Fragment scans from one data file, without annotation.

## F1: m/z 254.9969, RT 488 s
-----
175.040; 999
254.997; 175
-----
